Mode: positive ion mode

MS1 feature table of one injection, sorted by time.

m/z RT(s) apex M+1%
286.896 907 1.9e1 -
700.618 907 1.7e1 -
651.626 907 1.7e1 -
692.672 907 1.4e1 -
245.876 908 4.4e1 -
546.470 908 3.6e1 -
620.579 908 3.0e1 -
542.173 908 3.0e1 -
113.973 908 2.4e1 -
649.584 908 1.8e1 -
704.631 908 1.7e1 -
716.143 908 1.1e1 -
494.778 908 2.4e1 -
291.603 908 1.6e1 -
158.962 908 1.5e1 -
628.558 908 9.7e0 -
538.497 909 5.3e1 -
576.517 909 4.4e1 -
638.595 909 2.8e1 -
664.620 909 2.8e1 -
678.634 909 2.1e1 -
927.162 909 1.9e1 -
338.322 909 1.6e1 -
125.975 909 1.4e1 -
224.995 909 8.7e0 -
482.443 909 3.4e1 -
632.559 909 3.2e1 -
512.489 909 3.0e1 -
537.486 909 2.6e1 -
607.553 909 2.6e1 -
114.021 909 2.4e1 -
533.467 909 2.1e1 -
113.520 909 1.7e1 -
609.152 909 1.4e1 -
223.988 910 3.8e1 -
606.549 910 3.7e1 -
138.980 910 3.4e1 -
110.023 910 2.6e1 -
518.432 910 2.5e1 -
167.990 910 1.8e1 -
100.966 910 2.7e1 -
563.496 910 2.5e1 -
456.421 910 9.8e0 -
508.453 911 4.9e1 -
117.965 911 2.4e1 -
544.447 911 2.2e1 -
413.248 911 2.0e1 -
642.563 911 1.7e1 -
524.486 911 4.5e1 -
534.464 911 4.2e1 -
313.890 911 1.6e1 -
636.594 912 4.6e1 -
582.556 912 2.8e1 -
593.524 912 2.5e1 -
136.029 912 1.2e1 -
515.328 912 4.9e1 -
223.984 912 4.1e1 -
546.463 912 3.3e1 -
498.474 912 3.0e1 -
607.555 912 2.3e1 -
511.462 912 2.3e1 -
619.570 912 1.8e1 -
578.527 913 4.9e1 -
623.590 913 2.8e1 -
674.613 913 2.4e1 -
551.497 913 2.3e1 -
539.507 913 1.8e1 -
513.486 913 1.5e1 -
102.514 913 1.5e1 -
486.479 913 1.2e1 -
560.485 913 3.6e1 -
103.962 913 2.0e1 -
665.622 913 1.9e1 -
617.529 913 1.7e1 -
967.474 913 1.1e1 -
302.891 913 1.1e1 -
618.555 914 3.7e1 -
660.592 914 2.8e1 -
595.566 914 2.2e1 -
635.584 914 2.2e1 -
688.622 914 2.1e1 -
709.078 914 1.4e1 -
165.991 914 5.2e1 -
576.503 914 4.3e1 -
512.498 914 3.7e1 -
658.576 914 3.0e1 -
482.451 914 2.4e1 -
652.623 914 2.3e1 -
506.437 914 2.2e1 -
100.962 914 2.1e1 -
580.185 914 1.8e1 -
102.510 914 1.2e1 -
662.607 915 3.2e1 -
616.541 915 2.9e1 -
302.964 915 2.8e1 -
659.575 915 2.3e1 -
504.414 915 1.9e1 -
100.017 915 6.5e1 -
508.241 915 5.6e1 -
101.513 915 4.4e1 -
634.591 915 3.4e1 -
523.467 915 2.5e1 -
672.608 915 2.3e1 -
611.573 915 2.1e1 -
556.550 915 1.4e1 -
182.963 916 6.0e1 -
589.207 916 4.9e1 -
592.536 916 4.5e1 -
632.559 916 3.2e1 -
568.543 916 3.1e1 -
633.578 916 3.0e1 -
515.323 916 2.7e1 -
521.450 916 1.8e1 -
273.161 916 1.5e1 -
685.600 916 1.1e1 -
427.283 916 4.5e1 -
453.762 916 3.2e1 -
531.237 916 1.9e1 -
527.507 916 1.7e1 -
470.441 916 1.7e1 -
101.968 916 1.5e1 -
456.428 916 1.3e1 -
691.666 916 1.3e1 -
630.550 917 3.7e1 -
146.984 917 2.4e1 -
539.498 917 2.3e1 -
561.479 917 1.7e1 -
728.654 917 9.1e0 -
537.487 917 2.8e1 -
485.254 917 2.2e1 -
830.433 917 1.4e1 -
144.982 918 5.1e1 -
467.250 918 2.8e1 -
593.550 918 2.4e1 -
927.164 918 1.4e1 -
576.515 918 5.1e1 -
588.511 918 4.3e1 -
284.906 918 4.2e1 -
606.559 918 4.1e1 -
498.476 918 2.9e1 -
441.285 918 2.8e1 -
625.589 918 2.1e1 -
562.498 919 6.5e1 -
534.459 919 4.6e1 -
496.459 919 3.9e1 -
506.447 919 2.9e1 -
642.545 919 2.9e1 -
531.218 919 2.0e1 -
530.441 919 1.2e1 -
640.612 919 1.1e1 -
550.502 919 6.0e1 -
594.549 919 4.6e1 -
540.519 919 4.3e1 -
142.995 919 3.6e1 -
635.582 919 3.4e1 -
678.636 919 2.6e1 -
577.510 919 2.6e1 -
579.517 919 2.5e1 -
117.967 919 2.5e1 -
484.455 919 2.1e1 -
494.777 919 1.5e1 -
589.378 919 8.1e0 -
608.566 920 5.1e1 -
284.901 920 4.2e1 22
567.529 920 3.1e1 -
471.290 920 3.1e1 -
617.368 920 2.5e1 -
605.542 920 2.2e1 -
633.561 920 2.1e1 -
542.165 920 1.2e1 -
453.757 920 3.0e1 -
494.433 920 2.8e1 -
629.531 920 1.8e1 -
243.878 921 6.4e1 -
568.541 921 4.2e1 -
632.571 921 3.9e1 -
138.983 921 3.3e1 -
614.522 921 3.0e1 -
553.505 921 2.8e1 -
631.560 921 2.4e1 -
490.404 921 1.2e1 -
620.564 921 5.1e1 -
146.980 921 3.6e1 -
546.471 921 3.6e1 -
646.582 921 3.1e1 -
527.499 921 1.7e1 -
186.978 922 5.8e1 -
590.530 922 5.1e1 -
588.519 922 3.8e1 -
529.213 922 3.2e1 -
600.506 922 2.5e1 -
480.420 922 2.3e1 -
572.491 922 2.1e1 -
514.506 922 1.3e1 -
508.239 922 4.9e1 -
622.577 922 4.6e1 -
245.872 922 3.4e1 -
595.557 922 2.9e1 -
927.173 922 2.2e1 -
113.972 922 1.8e1 -
156.998 922 1.2e1 -
510.470 923 4.7e1 -
602.521 923 4.2e1 61
644.561 923 2.6e1 -
273.155 923 1.7e1 -
223.986 923 4.1e1 -
142.990 923 3.5e1 -
498.467 923 3.2e1 -
600.520 923 2.6e1 -
617.547 923 2.5e1 -
637.602 923 2.5e1 -
515.316 923 2.4e1 -
639.610 923 1.8e1 -
522.469 924 5.6e1 -
563.498 924 3.4e1 -
532.450 924 3.3e1 -
138.981 924 2.3e1 -
659.572 924 1.8e1 -
505.233 924 1.7e1 -
113.522 924 1.5e1 -
633.572 924 3.0e1 -
702.623 924 2.2e1 -
467.259 924 2.1e1 -
629.548 924 1.5e1 -
671.576 924 1.5e1 -
137.964 924 1.2e1 -
724.624 924 1.1e1 -
580.543 925 5.4e1 -
662.600 925 3.8e1 -
607.545 925 3.4e1 -
165.994 925 3.0e1 -
528.515 925 2.7e1 -
570.548 925 2.0e1 -
701.630 925 1.5e1 -
648.591 925 4.6e1 -
596.569 925 4.5e1 47
482.446 925 2.8e1 -
511.478 925 2.5e1 -
455.250 925 1.3e1 -
105.959 925 1.0e1 -
648.601 926 4.7e1 -
662.615 926 3.7e1 -
509.245 926 1.5e1 -
113.967 926 1.4e1 -
634.585 926 4.7e1 -
660.597 926 3.6e1 -
609.563 926 3.3e1 -
471.299 926 3.3e1 -
561.474 926 2.3e1 -
100.966 926 1.9e1 -
712.632 926 1.6e1 -
102.094 926 1.2e1 -
124.969 926 8.8e0 -
383.262 927 5.7e1 -
524.474 927 5.2e1 -
646.579 927 4.5e1 -
574.497 927 4.5e1 -
688.632 927 2.7e1 -
586.497 927 2.5e1 -
656.566 927 2.3e1 -
101.969 927 1.6e1 -
182.185 927 1.3e1 -
548.482 927 6.1e1 -
596.580 927 4.4e1 -
512.490 927 3.7e1 -
581.544 927 3.4e1 -
549.492 927 3.1e1 -
146.983 927 2.7e1 -
558.458 927 2.4e1 -
521.456 927 2.0e1 -
533.452 927 1.6e1 -
111.973 927 9.2e0 -
644.573 928 3.5e1 -
630.561 928 3.3e1 -
101.013 928 2.9e1 -
642.551 928 2.6e1 -
453.771 928 2.2e1 -
765.400 928 1.8e1 -
622.578 929 5.0e1 -
567.534 929 3.2e1 -
117.967 929 2.2e1 -
158.967 929 1.9e1 -
767.431 929 1.6e1 -
338.326 929 1.6e1 -
553.518 929 4.3e1 -
496.452 929 3.5e1 -
647.600 929 2.3e1 -
103.962 929 1.9e1 -
167.988 929 1.7e1 -
715.128 929 1.6e1 -
655.532 929 1.1e1 -
610.575 930 4.2e1 -
565.516 930 3.3e1 -
600.506 930 3.2e1 -
542.536 930 2.5e1 -
555.528 930 2.4e1 -
156.993 930 1.5e1 -
105.959 930 1.0e1 -
543.157 930 1.0e1 -
608.572 930 6.1e1 -
604.541 930 5.8e1 -
660.584 930 4.0e1 -
593.534 930 3.3e1 -
631.541 930 2.5e1 -
677.630 930 2.0e1 -
314.267 930 1.7e1 -
444.435 930 1.1e1 -
215.111 930 1.0e1 -
606.551 931 6.0e1 -
524.485 931 5.9e1 48
245.877 931 3.3e1 -
635.577 931 2.9e1 -
614.508 931 2.7e1 -
547.468 931 2.3e1 -
485.446 931 1.1e1 -
105.964 931 8.1e0 -
630.552 931 4.2e1 -
623.582 931 4.0e1 -
101.512 931 3.6e1 -
496.458 931 3.3e1 -
165.994 931 3.1e1 -
611.592 931 3.0e1 -
506.440 931 2.8e1 -
705.653 931 1.7e1 -
840.448 931 1.0e1 -
540.524 932 5.4e1 51
551.504 932 3.3e1 -
589.503 932 3.0e1 -
702.636 932 3.0e1 64
619.566 932 2.8e1 -
146.978 932 2.5e1 -
626.596 932 2.3e1 -
273.155 932 2.2e1 -
839.429 932 1.7e1 -
707.678 932 1.3e1 -
313.896 932 1.2e1 -
577.512 932 3.3e1 -
678.635 932 3.3e1 -
441.288 932 2.1e1 -
658.582 933 3.8e1 -
539.501 933 3.6e1 -
573.476 933 2.2e1 -
509.465 933 2.0e1 -
100.963 933 1.6e1 -
654.533 933 1.5e1 -
614.527 933 3.2e1 -
700.625 933 2.3e1 -
229.134 933 1.9e1 -
545.448 933 1.8e1 -
158.967 933 1.6e1 -
101.964 933 1.4e1 -
624.587 934 5.2e1 -
142.994 934 3.6e1 -
601.517 934 2.4e1 -
583.567 934 2.3e1 -
684.589 934 2.3e1 -
547.465 934 2.0e1 -
529.221 934 2.0e1 -
673.582 934 2.0e1 -
646.569 934 4.2e1 -
605.542 934 3.8e1 -
471.296 934 2.9e1 -
170.095 934 1.1e1 -
660.607 935 4.2e1 -
672.592 935 3.3e1 -
640.563 935 3.2e1 -
549.473 935 3.1e1 -
704.658 935 3.1e1 -
742.658 935 1.6e1 -
686.613 935 3.5e1 -
607.561 935 3.1e1 -
680.653 935 2.8e1 -
284.903 935 2.3e1 -
117.963 935 1.9e1 -
570.458 935 1.6e1 -
141.988 936 6.2e1 -
406.309 936 5.3e1 -
510.470 936 5.1e1 -
601.377 936 4.7e1 -
651.607 936 3.2e1 -
103.966 936 1.4e1 -
705.417 936 1.2e1 -
650.615 936 4.5e1 -
642.555 936 3.8e1 -
496.444 936 3.4e1 -
532.464 936 3.1e1 -
537.481 936 3.1e1 -
633.390 936 2.7e1 -
661.589 936 2.4e1 -
671.575 936 1.7e1 -
604.546 937 6.4e1 -
338.328 937 5.0e1 -
579.525 937 4.4e1 -
512.485 937 4.4e1 -
647.577 937 3.3e1 -
115.968 937 3.0e1 -
521.454 937 2.2e1 -
734.655 937 1.7e1 -
136.025 937 1.5e1 -
167.992 937 1.3e1 -
